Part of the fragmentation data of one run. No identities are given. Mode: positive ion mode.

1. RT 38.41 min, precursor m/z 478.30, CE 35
strong (>30%): 337.31 460.28
medium (5-30%): 263.34 338.29 417.19 461.32
weak (<5%): 306.47

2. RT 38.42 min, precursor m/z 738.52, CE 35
strong (>30%): 597.49
medium (5-30%): 598.51

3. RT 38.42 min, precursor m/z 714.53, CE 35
strong (>30%): 573.50 574.52 696.35
medium (5-30%): 534.40 601.55
weak (<5%): 516.62 552.21 600.62

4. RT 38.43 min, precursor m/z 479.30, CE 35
strong (>30%): 337.36 460.25
medium (5-30%): 338.44 461.22
weak (<5%): 263.29 417.16

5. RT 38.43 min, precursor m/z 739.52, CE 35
strong (>30%): 597.46 598.50
medium (5-30%): 599.51

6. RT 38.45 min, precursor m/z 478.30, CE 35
strong (>30%): 337.37 460.20
medium (5-30%): 338.45 461.28
weak (<5%): 263.28 417.22

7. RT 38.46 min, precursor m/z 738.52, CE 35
strong (>30%): 597.53 598.56

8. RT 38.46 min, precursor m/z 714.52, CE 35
strong (>30%): 573.45 574.52 696.34
medium (5-30%): 534.42 601.49
weak (<5%): 600.46 697.33

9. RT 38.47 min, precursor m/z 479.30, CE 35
strong (>30%): 337.37 460.26
medium (5-30%): 338.28 417.30 461.24
weak (<5%): 245.35 263.36 462.27

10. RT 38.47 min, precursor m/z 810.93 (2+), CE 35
strong (>30%): 680.04 736.64
medium (5-30%): 665.85 666.53 681.13 722.63 727.65 737.61 788.19 793.58 1065.54 1164.61 1165.58 1221.73
weak (<5%): 439.17 723.70 788.96 792.76 994.46 995.62 1066.58 1166.60 1222.73 1358.75

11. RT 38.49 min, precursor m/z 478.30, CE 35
strong (>30%): 337.34 460.30
medium (5-30%): 338.34 461.31
weak (<5%): 245.37 263.32 306.47 417.21

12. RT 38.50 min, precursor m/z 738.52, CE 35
strong (>30%): 597.49 598.52

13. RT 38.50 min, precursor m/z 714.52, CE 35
strong (>30%): 573.48 696.40
medium (5-30%): 534.40 574.58 601.56
weak (<5%): 516.57 600.58

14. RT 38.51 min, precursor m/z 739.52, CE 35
strong (>30%): 597.50 598.53
medium (5-30%): 599.52

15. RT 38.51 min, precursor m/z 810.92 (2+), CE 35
strong (>30%): 736.63
medium (5-30%): 665.83 666.61 679.79 680.41 681.11 722.71 727.71 737.52 788.17 789.04 792.79 793.64 994.46 1065.42 1066.46 1164.65 1165.66 1221.70
weak (<5%): 308.27 570.69 657.64 671.50 723.55 728.42 780.33 995.58 1166.70 1222.73

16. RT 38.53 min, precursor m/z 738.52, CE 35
strong (>30%): 597.55 598.52

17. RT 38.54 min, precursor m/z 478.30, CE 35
strong (>30%): 337.35 460.20
medium (5-30%): 263.29 338.44 461.25
weak (<5%): 417.12

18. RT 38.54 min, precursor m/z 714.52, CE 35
strong (>30%): 573.48 574.58 696.40
medium (5-30%): 534.39
weak (<5%): 600.47 601.55 602.55

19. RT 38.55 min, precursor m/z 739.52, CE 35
strong (>30%): 597.52 598.49
medium (5-30%): 599.50

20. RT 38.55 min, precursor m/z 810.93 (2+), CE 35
strong (>30%): 679.85 680.57 736.67
medium (5-30%): 665.88 666.56 681.42 722.69 727.81 737.59 788.07 793.67 1065.63 1164.59 1165.61 1221.61 1222.69
weak (<5%): 308.28 421.32 538.45 723.63 728.78 735.96 789.10 792.74 994.48 1066.61 1067.58 1166.69 1223.72

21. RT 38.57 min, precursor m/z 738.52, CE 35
strong (>30%): 597.48 598.50

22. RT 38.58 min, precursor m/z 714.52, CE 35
strong (>30%): 573.48 574.48 696.41
medium (5-30%): 534.49 601.56
weak (<5%): 600.42

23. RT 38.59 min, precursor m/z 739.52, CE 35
strong (>30%): 597.51 598.51
medium (5-30%): 599.60

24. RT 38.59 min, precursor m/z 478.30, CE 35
strong (>30%): 337.31 460.26
medium (5-30%): 263.33 338.29 461.33
weak (<5%): 245.35 306.47 417.19 442.28

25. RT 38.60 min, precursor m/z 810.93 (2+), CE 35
strong (>30%): 680.09 722.73 736.37 737.12 788.16 1164.59
medium (5-30%): 308.33 665.86 666.65 681.08 727.80 738.04 789.07 793.31 794.13 994.44 1065.54 1066.65 1165.64 1166.67 1221.57 1222.64
weak (<5%): 439.26 456.33 538.33 657.23 671.19 713.71 723.71 728.83 780.57 792.53 995.43 1067.62 1223.56 1358.74

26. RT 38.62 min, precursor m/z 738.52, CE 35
strong (>30%): 597.50 598.49

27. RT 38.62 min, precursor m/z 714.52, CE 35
strong (>30%): 573.43 574.49 696.37
medium (5-30%): 534.45 601.50
weak (<5%): 552.23 600.59

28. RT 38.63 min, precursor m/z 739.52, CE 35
strong (>30%): 597.53 598.50
medium (5-30%): 599.57

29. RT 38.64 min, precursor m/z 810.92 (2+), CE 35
strong (>30%): 679.82 680.58 736.68
medium (5-30%): 666.14 722.40 723.07 737.59 788.18 793.68 1065.52 1066.53 1164.59 1165.61 1221.59
weak (<5%): 308.26 667.21 671.33 681.47 727.71 728.35 779.50 789.04 792.83 994.52 995.49 1067.58 1166.68 1222.68 1223.66

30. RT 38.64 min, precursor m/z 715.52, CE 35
strong (>30%): 573.49 574.53 696.35
medium (5-30%): 534.42 575.61 697.42
weak (<5%): 535.43 552.21 602.45

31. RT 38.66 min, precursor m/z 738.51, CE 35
strong (>30%): 597.51 598.49

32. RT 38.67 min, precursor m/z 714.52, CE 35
strong (>30%): 573.49 574.49 696.41
medium (5-30%): 534.62 601.59
weak (<5%): 600.55

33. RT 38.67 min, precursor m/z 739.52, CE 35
strong (>30%): 597.52 598.50
medium (5-30%): 599.59

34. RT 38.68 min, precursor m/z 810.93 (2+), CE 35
strong (>30%): 679.86 680.58 736.64
medium (5-30%): 666.06 722.64 737.60 788.10 793.51 1065.52 1164.63 1165.53 1221.66
weak (<5%): 308.36 626.46 666.92 679.16 681.54 723.50 727.71 779.89 789.06 994.57 995.45 1066.62 1166.60 1222.65 1223.75

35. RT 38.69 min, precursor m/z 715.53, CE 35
strong (>30%): 573.54 574.53 696.42
medium (5-30%): 534.48 575.55 697.43
weak (<5%): 535.46 552.04 601.69

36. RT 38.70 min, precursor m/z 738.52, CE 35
strong (>30%): 597.52
medium (5-30%): 598.47

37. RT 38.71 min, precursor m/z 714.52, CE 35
strong (>30%): 573.53 574.55 696.35
medium (5-30%): 534.39 601.56
weak (<5%): 600.63

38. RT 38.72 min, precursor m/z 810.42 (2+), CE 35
strong (>30%): 679.85 680.61 736.66
medium (5-30%): 665.90 666.57 722.69 737.57 788.10 792.81 793.62 994.55 1065.58 1164.59 1165.60 1221.68 1222.69
weak (<5%): 308.25 421.22 723.60 727.75 728.38 735.90 789.17 795.22 1066.60 1166.74

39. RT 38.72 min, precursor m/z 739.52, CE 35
strong (>30%): 597.53 598.53
medium (5-30%): 599.50

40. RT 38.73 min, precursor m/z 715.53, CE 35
strong (>30%): 573.48 574.52 696.35
medium (5-30%): 534.47 575.51 697.47
weak (<5%): 535.50 552.13 601.80

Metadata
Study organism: Glycine max
MS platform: LTQ-FT (Thermo Fisher Scientific)
This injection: organism: Glycine max; tissue: green seed; cultivar: Koitozairai
Title: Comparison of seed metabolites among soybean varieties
